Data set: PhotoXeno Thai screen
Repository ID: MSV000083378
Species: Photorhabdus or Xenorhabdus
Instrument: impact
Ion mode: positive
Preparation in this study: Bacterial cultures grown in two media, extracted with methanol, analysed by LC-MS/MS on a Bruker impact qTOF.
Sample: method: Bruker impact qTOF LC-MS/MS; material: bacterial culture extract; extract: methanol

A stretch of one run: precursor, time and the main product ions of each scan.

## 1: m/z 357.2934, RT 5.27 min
strong (>30%): 100.111 114.091 118.068 128.106 142.086
medium (5-30%): 99.043 111.043 119.071 122.064 133.085 134.026 144.077 156.102 169.133 174.060 185.164 199.180 213.161 217.136 227.179 343.284 357.297

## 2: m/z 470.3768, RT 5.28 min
strong (>30%): 97.027 123.091 136.062 149.070 155.070 173.081 205.134 215.117 233.128 263.140 360.190
medium (5-30%): 98.059 117.069 126.054 130.051 142.086 144.066 157.065 159.044 211.145 216.121 234.130

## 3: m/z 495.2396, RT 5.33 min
strong (>30%): 97.028 136.062 144.066 493.217
medium (5-30%): 96.044 120.081 126.055 131.052 146.026 155.072 166.085 182.080 213.165 217.138 232.081 233.132 250.142 262.081 341.042 348.070 365.174 401.990

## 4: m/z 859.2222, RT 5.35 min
strong (>30%): 136.061 348.070
medium (5-30%): 349.073 540.035 859.230
weak (<5%): 137.063

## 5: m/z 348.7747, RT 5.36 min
strong (>30%): 100.111 114.091 347.208
medium (5-30%): 101.114 117.069 126.102 127.086 128.106 130.086 142.086 156.101 172.108 185.165 199.181 213.163 227.177 230.198 340.262 343.282
weak (<5%): 144.112 189.135 244.213

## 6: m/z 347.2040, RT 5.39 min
strong (>30%): 100.111 114.090 128.106
medium (5-30%): 101.114 142.086 156.101 199.180 227.177 343.281
weak (<5%): 230.197

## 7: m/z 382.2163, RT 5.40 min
strong (>30%): 114.090 142.086 185.165 213.161 326.244
medium (5-30%): 100.074 131.128 133.085 144.077 171.150 186.168 196.134 214.165 230.198 278.221 312.235 327.247 329.266
weak (<5%): 115.094 143.089 166.091 177.112

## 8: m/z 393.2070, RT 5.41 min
strong (>30%): 102.067 111.043 118.068 128.107 144.075 149.023 157.064 159.091 166.084 190.122 201.055 237.123 271.133 285.085 299.215 375.145 390.127
medium (5-30%): 114.092 120.079 131.048 161.044 262.144

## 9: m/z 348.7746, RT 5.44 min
strong (>30%): 100.111 114.090 128.106 142.086
medium (5-30%): 101.114 156.101 185.165 199.181 213.161 227.176 230.198 244.213 326.245 340.260 343.282 348.778

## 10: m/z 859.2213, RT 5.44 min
strong (>30%): 136.061 348.070
medium (5-30%): 349.073 540.035 859.230
weak (<5%): 137.064 410.027

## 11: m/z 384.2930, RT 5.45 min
strong (>30%): 114.090 142.086 185.165 213.160 326.244
medium (5-30%): 100.111 115.093 119.084 133.085 147.080 214.165 230.198 278.222 312.238 327.248 329.266 343.279 348.778 384.295
weak (<5%): 100.075 131.128 199.143

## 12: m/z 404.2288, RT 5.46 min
strong (>30%): 122.064 133.085
medium (5-30%): 99.043 100.051 102.065 111.043 129.054 131.070 134.089 144.077 155.069 157.064 158.068 166.091 173.080 175.096 177.111 188.105 197.110 219.123 241.138 261.133

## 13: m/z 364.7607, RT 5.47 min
strong (>30%): 100.111
medium (5-30%): 101.116 114.091 118.068 128.106 133.085 142.086 156.102 174.061 199.180 201.055 213.159 227.175 231.152 245.138 262.170 340.262 354.277 357.297 361.220 364.765
weak (<5%): 285.076

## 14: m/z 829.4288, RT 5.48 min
strong (>30%): 829.437
medium (5-30%): 133.086 136.061 348.071
weak (<5%): 96.040 97.028 111.042 131.069 137.065 155.069 177.111 178.124 199.092 232.083 328.254 348.138 349.074 403.211 540.038 727.343 807.456 825.478

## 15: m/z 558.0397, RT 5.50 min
strong (>30%): 97.026 100.111 114.090 120.080 133.088 136.061 144.066 146.059 157.065 245.166 285.167 343.027 348.069 348.776 393.211 516.295 517.305
medium (5-30%): 147.063 165.089 219.076 330.214 403.214

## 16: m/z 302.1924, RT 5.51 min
strong (>30%): 105.069 146.095 157.066 159.044 199.075 240.079 241.085 283.098
medium (5-30%): 110.059 129.069 131.048 138.065 147.044 149.057 173.061 177.056 188.069 197.062 215.107 238.085 238.118 284.102

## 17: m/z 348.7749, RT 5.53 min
strong (>30%): 100.111
medium (5-30%): 101.114 114.090 128.106 142.086 156.102 185.165 199.180 213.160 227.177 244.213 340.260 348.778
weak (<5%): 343.282

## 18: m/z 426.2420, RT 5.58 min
strong (>30%): 126.054 136.061 144.065 348.070
medium (5-30%): 96.043 97.027 133.085 137.064 166.090 177.112 188.103 224.165 236.165 284.186 302.196 336.214 349.073 379.246
weak (<5%): 123.116 232.131 250.145

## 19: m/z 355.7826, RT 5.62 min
strong (>30%): 100.111
medium (5-30%): 101.114 114.091 128.106 142.086 156.101 199.180 227.177 308.128 340.261 354.134 354.277 355.787
weak (<5%): 241.192

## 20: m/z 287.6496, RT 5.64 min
strong (>30%): 120.083 141.089 157.065
medium (5-30%): 126.084 128.117 129.069 133.061 149.107 150.095 154.060 158.068 159.044 170.140 173.060 201.055 215.107 222.124 258.112 264.146 281.172
weak (<5%): 197.097 238.120

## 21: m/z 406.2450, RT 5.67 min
strong (>30%): 232.133 250.144 373.176 374.161 391.187
medium (5-30%): 100.038 124.039 141.065 142.050 149.060 159.045 159.077 176.071 215.107 233.118 251.147 332.149 375.164 390.203 392.190
weak (<5%): 157.064 216.110

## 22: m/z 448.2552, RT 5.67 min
strong (>30%): 111.042 133.086 144.078 159.090 166.089 177.111 183.080 217.133 302.151 401.112 425.191 429.166
medium (5-30%): 117.090 122.063 155.069 188.105 197.107 210.118 245.128 303.150 317.182 429.658

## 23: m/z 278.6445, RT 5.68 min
strong (>30%): 112.085 114.091 129.066 130.066 146.059 147.079 159.091 188.070 220.088 221.092 275.089
medium (5-30%): 99.089 105.034 115.052 126.101 134.024 154.097 168.104 178.111 205.099 225.160 276.180

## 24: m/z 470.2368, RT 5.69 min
strong (>30%): 133.086 173.082 177.112 229.155 233.129
medium (5-30%): 99.042 102.065 111.043 113.057 122.066 144.078 166.089 188.103 210.117 217.108 219.125 234.133 241.140 263.146 327.202 467.240 468.238

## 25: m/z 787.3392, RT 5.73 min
strong (>30%): 425.192
medium (5-30%): 232.133 250.144 407.181 426.195

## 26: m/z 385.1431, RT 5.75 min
strong (>30%): 385.146
medium (5-30%): 95.060 120.081 134.027 155.082 188.070 195.150 213.161 215.106 229.147 378.730
weak (<5%): 105.067 112.073 115.088 117.068 130.065 140.086 157.066 159.044 159.094 285.691 292.207

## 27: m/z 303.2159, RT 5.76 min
strong (>30%): 159.044 187.076 215.069 215.105 232.134 250.145
medium (5-30%): 105.069 115.053 117.069 120.080 129.069 131.082 133.065 144.057 149.060 159.079 189.140 216.075 216.111 239.060 243.065 285.076

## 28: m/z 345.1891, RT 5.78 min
strong (>30%): 126.055 130.121 172.060
medium (5-30%): 95.085 98.059 100.038 100.111 103.052 104.050 110.068 114.090 115.054 129.070 135.026 142.085 154.049 157.065 158.067 159.046 185.164 243.210 300.164

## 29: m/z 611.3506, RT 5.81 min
strong (>30%): 133.085 177.113
medium (5-30%): 111.044 131.070 134.089 155.070 219.122 221.137 239.148 243.123 283.177 287.149 327.203 331.176 371.227 415.256 609.340 611.353
weak (<5%): 107.069 137.058 175.096 375.201

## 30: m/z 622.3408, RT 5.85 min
strong (>30%): 133.085 177.111 618.327 618.833 619.335 622.349
medium (5-30%): 97.028 145.060 155.069 166.091 261.129 287.149 305.161 347.146 349.186 375.200 393.207 408.161 415.225 425.192 437.238 481.266
